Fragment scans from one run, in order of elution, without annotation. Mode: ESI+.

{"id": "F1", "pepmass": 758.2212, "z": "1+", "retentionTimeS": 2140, "mzs": [149.045, 184.073, 221.084, 225.044, 281.051, 299.062, 341.017, 355.069, 359.028, 415.038, 429.090, 575.426, 699.422], "intensities": [13, 100, 12, 5, 19, 15, 14, 10, 10, 14, 5, 8, 4]}

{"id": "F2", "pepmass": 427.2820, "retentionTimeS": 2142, "mzs": [110.981, 128.997, 139.097, 183.070, 185.131, 203.136, 217.126, 239.142, 269.190, 281.228, 287.225, 297.215, 315.291, 329.263, 341.061, 343.097, 353.186, 366.283, 367.195, 368.376, 371.347, 381.364, 383.285, 391.388, 409.329, 410.397], "intensities": [5, 12, 3, 4, 10, 6, 4, 4, 100, 3, 22, 11, 40, 3, 3, 6, 6, 3, 18, 4, 7, 4, 7, 6, 49, 8]}

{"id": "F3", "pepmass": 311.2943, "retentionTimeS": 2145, "mzs": [81.051, 109.081, 111.088, 123.054, 125.163, 136.984, 139.139, 149.077, 163.094, 165.119, 177.135, 185.099, 191.220, 199.141, 213.257, 226.212, 227.070, 236.041, 237.179, 239.250, 251.151, 252.118, 253.024, 255.241, 265.173, 275.300, 293.255, 294.288], "intensities": [5, 4, 6, 8, 5, 4, 6, 4, 5, 8, 4, 5, 4, 9, 4, 4, 11, 4, 7, 6, 5, 4, 5, 5, 5, 14, 100, 8]}

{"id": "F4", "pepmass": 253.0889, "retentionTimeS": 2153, "mzs": [59.073, 111.119, 115.058, 123.166, 129.006, 137.038, 139.118, 141.153, 151.050, 168.992, 174.998, 177.017, 179.073, 193.144, 194.241, 195.083, 207.261, 211.027, 217.195, 225.286, 235.150], "intensities": [4, 4, 4, 5, 5, 4, 4, 9, 14, 5, 4, 7, 4, 28, 5, 36, 14, 100, 11, 10, 93]}

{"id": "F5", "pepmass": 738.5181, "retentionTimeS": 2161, "mzs": [125.000, 184.073, 185.077, 186.078], "intensities": [3, 100, 25, 11]}

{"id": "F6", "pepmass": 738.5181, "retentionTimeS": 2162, "mzs": [184.021, 185.069, 186.071, 378.329, 653.522, 676.610, 679.572, 720.722], "intensities": [100, 24, 13, 6, 6, 3, 3, 7]}

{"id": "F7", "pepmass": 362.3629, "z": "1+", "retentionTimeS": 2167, "mzs": [123.076, 168.023, 175.201, 191.076, 205.022, 209.173, 217.103, 221.125, 235.099, 240.229, 260.240, 277.151, 280.207, 280.915, 287.332, 301.779, 303.037, 305.268, 306.115, 318.076, 319.235, 321.816, 327.303, 330.352, 340.696, 344.314, 345.223, 346.239], "intensities": [25, 22, 31, 22, 29, 49, 41, 21, 32, 29, 44, 56, 25, 47, 27, 27, 47, 39, 28, 34, 61, 27, 22, 27, 43, 91, 100, 24]}

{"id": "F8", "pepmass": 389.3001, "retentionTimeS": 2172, "mzs": [126.152, 137.045, 143.012, 144.975, 151.002, 200.205, 207.157, 224.181, 233.255, 256.259, 261.145, 263.299, 270.247, 273.220, 287.310, 291.258, 304.984, 328.778, 331.207, 333.267, 346.221, 353.264, 354.355, 359.175, 371.320, 372.288, 380.949, 387.335], "intensities": [4, 5, 5, 6, 5, 8, 7, 4, 4, 5, 6, 5, 5, 6, 7, 6, 13, 12, 9, 13, 6, 13, 29, 4, 100, 28, 6, 6]}

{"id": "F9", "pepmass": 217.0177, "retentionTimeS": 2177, "mzs": [66.909, 83.031, 109.144, 111.063, 129.011, 135.101, 146.922, 155.075, 157.014, 157.948, 173.061, 175.137, 175.980, 189.126, 199.044, 200.026], "intensities": [3, 4, 6, 3, 7, 3, 4, 64, 50, 9, 65, 10, 4, 4, 100, 10]}

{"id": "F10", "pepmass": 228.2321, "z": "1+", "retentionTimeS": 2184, "mzs": [87.973, 109.057, 111.016, 114.056, 127.989, 128.901, 130.115, 141.116, 143.115, 151.086, 154.989, 167.039, 168.156, 170.117, 175.172, 187.231, 192.027, 193.224, 195.195, 197.097, 205.786, 210.236, 211.184, 228.229], "intensities": [1, 2, 2, 1, 5, 1, 1, 1, 2, 1, 2, 2, 7, 2, 4, 1, 1, 7, 1, 2, 1, 14, 23, 100]}

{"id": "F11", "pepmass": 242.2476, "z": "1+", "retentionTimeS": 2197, "mzs": [82.070, 111.045, 125.052, 142.146, 155.083, 178.969, 182.188, 183.185, 184.191, 194.118, 196.149, 197.089, 197.939, 199.253, 200.173, 200.982, 208.089, 212.763, 215.192, 224.249, 225.247, 227.127], "intensities": [5, 8, 7, 8, 12, 13, 28, 19, 5, 4, 12, 12, 5, 8, 25, 19, 4, 11, 11, 71, 100, 3]}

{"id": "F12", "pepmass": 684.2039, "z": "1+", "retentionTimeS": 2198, "mzs": [92.084, 128.954, 147.067, 149.045, 184.073, 221.085, 225.043, 239.097, 259.155, 281.051, 285.008, 305.757, 341.018, 355.071, 359.028, 400.985, 429.087], "intensities": [6, 8, 8, 25, 60, 48, 23, 10, 7, 19, 16, 8, 100, 50, 71, 17, 34]}

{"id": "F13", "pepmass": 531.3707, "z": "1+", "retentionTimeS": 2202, "mzs": [173.005, 197.948, 249.143, 279.262, 371.381, 383.423, 391.097, 401.216, 410.473, 437.363, 443.243, 446.105, 446.903, 453.307, 457.918, 471.325, 472.174, 473.152, 475.468, 487.164, 488.517, 490.657, 493.547, 495.870, 496.472, 505.169, 513.388, 514.332], "intensities": [5, 8, 7, 8, 8, 5, 6, 4, 8, 7, 14, 5, 5, 8, 9, 25, 5, 17, 5, 17, 21, 5, 5, 16, 9, 18, 100, 30]}

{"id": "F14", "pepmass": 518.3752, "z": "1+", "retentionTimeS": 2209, "mzs": [361.193, 417.255, 473.317], "intensities": [66, 100, 47]}

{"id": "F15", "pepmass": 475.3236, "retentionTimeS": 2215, "mzs": [305.130, 306.133, 307.136, 361.192, 362.196, 363.199, 418.258, 419.262], "intensities": [4, 13, 11, 12, 67, 100, 8, 26]}

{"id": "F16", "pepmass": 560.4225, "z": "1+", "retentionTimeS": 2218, "mzs": [397.367, 417.252, 499.314, 517.326], "intensities": [10, 4, 13, 100]}

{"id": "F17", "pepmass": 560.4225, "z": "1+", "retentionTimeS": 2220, "mzs": [473.446, 474.982, 499.384, 500.476, 517.350, 518.431, 524.653, 525.557, 542.528, 543.563, 551.765], "intensities": [24, 7, 100, 14, 80, 12, 8, 7, 42, 13, 3]}

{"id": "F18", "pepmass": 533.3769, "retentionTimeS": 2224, "mzs": [445.334, 449.017, 459.553, 471.498, 473.509, 474.151, 475.464, 489.074, 505.365, 515.506, 516.491, 524.408, 525.408], "intensities": [3, 6, 12, 3, 100, 5, 5, 3, 4, 50, 35, 3, 7]}

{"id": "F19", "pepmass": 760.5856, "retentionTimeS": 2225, "mzs": [184.005, 281.064, 282.108, 283.094, 429.146, 431.169, 504.206, 505.179, 506.163, 701.638, 742.702], "intensities": [100, 11, 7, 10, 4, 7, 7, 14, 6, 4, 6]}

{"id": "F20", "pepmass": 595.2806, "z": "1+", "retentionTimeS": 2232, "mzs": [183.900, 239.181, 322.062, 430.186, 510.018, 534.977, 537.508, 559.444, 576.687, 577.650, 578.307], "intensities": [5, 49, 37, 3, 8, 4, 9, 7, 9, 34, 100]}

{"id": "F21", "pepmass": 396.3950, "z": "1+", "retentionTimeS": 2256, "mzs": [123.094, 125.111, 138.179, 139.029, 168.203, 171.183, 191.205, 193.201, 222.075, 226.065, 242.263, 267.186, 285.266, 309.266, 310.371, 311.157, 312.100, 321.345, 331.413, 337.262, 339.402, 341.394, 350.397, 352.409, 360.433, 361.425, 368.448, 379.360], "intensities": [12, 13, 11, 12, 16, 10, 11, 20, 10, 10, 11, 13, 40, 24, 25, 41, 21, 10, 49, 34, 41, 24, 58, 12, 36, 18, 47, 100]}

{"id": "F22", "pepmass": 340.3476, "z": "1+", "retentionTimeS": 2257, "mzs": [270.260, 284.339, 303.338, 305.318, 322.331, 323.348], "intensities": [4, 4, 3, 48, 8, 100]}

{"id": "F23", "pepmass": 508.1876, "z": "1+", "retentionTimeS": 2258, "mzs": [237.064, 311.154, 459.172, 490.471, 491.509], "intensities": [34, 3, 100, 8, 6]}

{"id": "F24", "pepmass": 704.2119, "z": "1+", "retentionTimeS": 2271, "mzs": [183.968, 185.063, 223.070, 297.224, 299.231, 316.890, 355.124, 371.310, 373.137, 382.463, 389.240, 429.193, 431.142, 445.200, 446.963, 497.309, 536.876, 585.541, 605.448, 606.402, 640.857, 660.156, 667.830, 669.125, 673.879, 685.441, 686.563, 695.660], "intensities": [100, 15, 12, 12, 9, 6, 8, 17, 18, 8, 6, 11, 13, 21, 57, 6, 7, 10, 7, 7, 5, 11, 10, 39, 5, 12, 46, 13]}

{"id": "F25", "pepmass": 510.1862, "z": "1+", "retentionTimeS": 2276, "mzs": [237.036, 238.982, 460.231, 461.151, 492.493], "intensities": [11, 10, 5, 100, 8]}

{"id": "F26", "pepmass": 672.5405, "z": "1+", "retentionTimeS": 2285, "mzs": [363.270, 475.416, 476.571, 501.503, 560.416, 561.456, 612.568, 613.560, 655.472], "intensities": [4, 50, 6, 6, 100, 4, 27, 12, 6]}

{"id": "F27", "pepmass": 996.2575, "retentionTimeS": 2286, "mzs": [339.942, 622.242, 640.217, 909.543, 979.165], "intensities": [16, 100, 26, 3, 6]}

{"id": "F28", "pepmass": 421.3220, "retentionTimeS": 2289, "mzs": [72.042, 85.074, 123.098, 127.006, 128.079, 129.114, 167.120, 184.008, 275.331, 276.195, 277.280, 290.200, 291.154, 293.301, 294.201, 295.233, 307.380, 333.369, 336.241, 347.297, 361.403, 363.252, 376.421, 385.472, 391.328, 393.402, 403.422, 404.392], "intensities": [5, 17, 6, 57, 41, 7, 5, 5, 27, 50, 60, 7, 12, 9, 9, 29, 10, 5, 7, 5, 19, 9, 69, 7, 6, 5, 100, 18]}

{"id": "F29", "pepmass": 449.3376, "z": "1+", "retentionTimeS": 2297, "mzs": [109.047, 144.985, 151.049, 179.036, 211.081, 249.139, 255.089, 265.229, 290.213, 293.046, 347.335, 351.316, 378.919, 383.349, 387.064, 389.028, 390.168, 390.824, 393.283, 403.414, 405.056, 408.187, 413.441, 423.084, 431.358, 432.364, 433.110, 440.367], "intensities": [4, 4, 4, 4, 6, 6, 6, 4, 4, 5, 6, 3, 4, 3, 3, 17, 6, 4, 5, 4, 10, 4, 9, 4, 100, 6, 6, 5]}

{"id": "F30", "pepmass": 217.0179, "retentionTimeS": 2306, "mzs": [111.069, 115.006, 129.044, 129.971, 155.076, 157.121, 158.069, 173.108, 175.186, 176.027, 189.163, 199.051, 200.029], "intensities": [7, 6, 21, 7, 73, 57, 14, 86, 8, 4, 5, 100, 5]}

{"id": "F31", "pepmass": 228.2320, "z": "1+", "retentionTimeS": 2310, "mzs": [86.025, 88.106, 123.021, 129.119, 130.127, 136.021, 140.139, 142.101, 147.013, 155.088, 168.167, 169.099, 170.221, 175.092, 183.141, 184.085, 193.212, 210.206, 211.233, 212.227, 213.272], "intensities": [5, 13, 4, 6, 10, 7, 7, 6, 5, 11, 30, 17, 18, 10, 9, 6, 32, 75, 100, 4, 7]}

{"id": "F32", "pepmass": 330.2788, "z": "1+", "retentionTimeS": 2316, "mzs": [130.002, 131.937, 137.117, 176.029, 177.045, 182.093, 189.202, 203.050, 205.041, 207.114, 210.181, 244.948, 247.862, 252.024, 252.925, 253.970, 254.948, 270.257, 271.168, 272.963, 285.207, 287.990, 295.192, 298.261, 312.249, 313.276, 316.839, 330.280], "intensities": [4, 1, 4, 1, 5, 2, 1, 4, 2, 5, 2, 5, 4, 3, 21, 7, 4, 12, 2, 1, 3, 2, 4, 3, 20, 14, 1, 100]}

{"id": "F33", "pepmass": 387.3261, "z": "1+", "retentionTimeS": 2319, "mzs": [173.077, 201.057, 202.031, 219.170, 369.333], "intensities": [7, 100, 17, 8, 56]}

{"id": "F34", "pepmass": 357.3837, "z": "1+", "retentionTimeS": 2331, "mzs": [121.034, 151.118, 193.059, 197.111, 203.191, 212.169, 218.013, 231.236, 245.205, 247.268, 251.292, 267.256, 269.238, 271.118, 272.863, 275.806, 297.094, 298.255, 299.347, 306.201, 309.224, 312.313, 313.352, 315.279, 329.270, 339.367, 340.232, 341.152], "intensities": [5, 5, 10, 5, 5, 6, 9, 5, 5, 11, 6, 7, 8, 6, 5, 6, 12, 7, 5, 14, 5, 100, 5, 23, 12, 51, 17, 5]}

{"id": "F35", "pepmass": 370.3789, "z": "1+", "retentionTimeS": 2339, "mzs": [116.968, 128.953, 168.104, 186.912, 195.036, 196.040, 277.024, 353.362], "intensities": [55, 17, 4, 5, 100, 6, 8, 21]}

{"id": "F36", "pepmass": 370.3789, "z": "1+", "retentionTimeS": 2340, "mzs": [111.060, 128.964, 133.040, 147.006, 207.149, 241.181, 259.138, 268.096, 283.265, 287.180, 294.931, 311.233, 326.345, 328.884, 329.687, 353.344, 354.917, 355.829], "intensities": [5, 13, 3, 5, 3, 5, 29, 3, 4, 4, 5, 4, 11, 14, 6, 100, 45, 5]}

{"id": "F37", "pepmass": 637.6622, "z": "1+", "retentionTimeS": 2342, "mzs": [326.389, 513.745, 553.247, 577.459, 581.426, 582.444, 619.568], "intensities": [100, 3, 4, 4, 12, 4, 7]}

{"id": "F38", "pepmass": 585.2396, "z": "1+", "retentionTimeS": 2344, "mzs": [211.158, 340.063, 525.389, 566.877, 568.057], "intensities": [24, 16, 3, 11, 100]}

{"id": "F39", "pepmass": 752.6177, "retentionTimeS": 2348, "mzs": [171.165, 184.155, 321.329, 392.320, 415.241, 436.196, 441.358, 494.429, 525.929, 587.729, 597.347, 611.775, 617.827, 641.308, 653.316, 668.523, 683.516, 692.557, 693.579, 695.200, 701.154, 708.078, 708.992, 710.622, 726.684, 735.197, 735.898, 743.181], "intensities": [31, 5, 6, 8, 9, 4, 100, 7, 8, 4, 5, 13, 4, 6, 5, 5, 5, 5, 10, 13, 6, 7, 5, 4, 5, 20, 22, 4]}

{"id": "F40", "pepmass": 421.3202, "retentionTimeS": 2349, "mzs": [72.034, 127.026, 128.027, 129.017, 149.016, 154.960, 262.186, 267.313, 275.041, 276.124, 277.080, 290.232, 291.196, 293.225, 294.230, 295.188, 309.139, 321.186, 337.140, 349.279, 355.325, 357.358, 363.285, 376.298, 377.252, 377.882, 403.362, 404.358], "intensities": [6, 63, 34, 8, 6, 12, 10, 6, 40, 74, 100, 14, 8, 9, 33, 30, 9, 6, 13, 6, 7, 9, 7, 30, 5, 7, 84, 42]}

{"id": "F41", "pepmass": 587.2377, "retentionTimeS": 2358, "mzs": [211.156, 340.005, 341.977, 568.824, 570.111], "intensities": [11, 3, 12, 10, 100]}

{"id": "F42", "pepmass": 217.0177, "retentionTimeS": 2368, "mzs": [115.140, 129.115, 147.059, 155.120, 157.140, 158.026, 161.049, 173.151, 173.871, 175.222, 181.061, 194.070, 199.065, 199.797], "intensities": [6, 9, 4, 69, 67, 23, 11, 100, 5, 12, 3, 5, 71, 9]}

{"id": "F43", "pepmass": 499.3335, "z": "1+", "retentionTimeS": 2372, "mzs": [387.208, 443.271, 499.333], "intensities": [15, 100, 16]}

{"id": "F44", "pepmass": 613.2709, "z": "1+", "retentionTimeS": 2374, "mzs": [195.044, 207.170, 222.112, 251.023, 327.343, 356.143, 357.013, 358.156, 364.419, 407.312, 441.400, 451.864, 469.519, 523.261, 528.121, 530.988, 550.649, 553.410, 555.421, 557.480, 567.696, 569.449, 580.302, 583.220, 594.894, 595.600, 596.478, 604.325], "intensities": [16, 15, 18, 12, 13, 62, 22, 100, 10, 12, 13, 9, 13, 10, 22, 30, 9, 28, 13, 32, 19, 18, 14, 16, 43, 46, 36, 14]}

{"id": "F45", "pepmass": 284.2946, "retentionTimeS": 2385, "mzs": [109.077, 111.037, 123.114, 164.074, 180.026, 185.143, 199.015, 200.049, 203.089, 207.142, 211.183, 213.123, 214.222, 222.238, 225.219, 226.120, 229.132, 235.020, 239.183, 248.202, 249.297, 255.298, 266.189, 267.247, 284.292], "intensities": [1, 1, 1, 1, 1, 1, 1, 1, 1, 1, 1, 1, 1, 1, 2, 1, 4, 1, 2, 1, 5, 1, 11, 17, 100]}

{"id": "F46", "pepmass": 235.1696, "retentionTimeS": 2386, "mzs": [102.961, 109.114, 121.136, 129.014, 130.024, 131.125, 135.068, 137.066, 147.017, 151.134, 165.170, 175.104, 179.083, 189.202, 191.213, 193.065, 199.164, 207.075, 217.230, 218.080], "intensities": [3, 8, 9, 5, 3, 5, 9, 6, 3, 8, 15, 3, 48, 14, 5, 100, 10, 11, 92, 19]}

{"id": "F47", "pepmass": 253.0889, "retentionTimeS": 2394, "mzs": [97.122, 107.088, 109.132, 117.065, 123.098, 125.108, 129.086, 137.150, 138.147, 139.144, 141.074, 150.153, 151.171, 165.117, 169.032, 175.060, 177.099, 179.075, 191.053, 193.011, 194.144, 195.119, 196.230, 197.109, 211.079, 217.277, 235.255, 236.262], "intensities": [3, 4, 5, 4, 5, 4, 4, 5, 9, 8, 3, 7, 8, 5, 10, 8, 11, 3, 3, 46, 7, 35, 12, 5, 69, 21, 100, 12]}

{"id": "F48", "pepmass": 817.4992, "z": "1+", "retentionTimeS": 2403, "mzs": [120.966, 175.151, 184.073, 295.259, 313.274, 339.990, 383.334, 385.275, 407.255, 433.233, 483.530, 484.836, 505.232, 549.518, 656.576], "intensities": [43, 5, 41, 8, 100, 5, 6, 67, 69, 41, 6, 6, 61, 7, 7]}

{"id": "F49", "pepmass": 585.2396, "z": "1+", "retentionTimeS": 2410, "mzs": [139.068, 203.213, 208.119, 211.237, 231.262, 267.099, 283.215, 291.099, 299.343, 340.064, 383.356, 395.227, 416.918, 439.301, 445.507, 461.495, 488.483, 496.480, 500.154, 524.981, 525.650, 526.833, 527.490, 541.756, 549.703, 567.732, 568.367, 576.934], "intensities": [5, 8, 5, 18, 5, 5, 8, 8, 28, 10, 5, 6, 5, 5, 7, 5, 10, 6, 26, 7, 5, 6, 14, 10, 9, 100, 75, 9]}

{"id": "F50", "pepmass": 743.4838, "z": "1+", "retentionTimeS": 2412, "mzs": [285.132, 311.284, 313.250, 333.264, 339.234, 405.207, 431.211, 433.231, 434.072, 459.280, 725.478], "intensities": [4, 5, 7, 4, 4, 36, 100, 69, 5, 57, 23]}

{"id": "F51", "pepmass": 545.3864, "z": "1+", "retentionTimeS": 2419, "mzs": [138.157, 233.080, 253.189, 259.276, 347.306, 373.438, 375.109, 383.115, 415.675, 429.366, 446.207, 450.192, 459.795, 462.304, 463.409, 469.550, 471.025, 485.089, 487.578, 489.472, 499.793, 500.908, 503.575, 510.431, 518.954, 527.349, 528.495, 537.050], "intensities": [13, 12, 8, 12, 9, 8, 8, 9, 9, 12, 7, 10, 10, 10, 21, 10, 8, 9, 20, 14, 7, 12, 11, 12, 8, 100, 55, 15]}

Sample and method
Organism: Homo sapiens
Instrument: LTQ Orbitrap Velos
Sample: treatment: MERS-CoV delta4b mutant infection; material: Calu-3 2B4 cells; method: lipidomics, positive mode; time: 0 hours
Title: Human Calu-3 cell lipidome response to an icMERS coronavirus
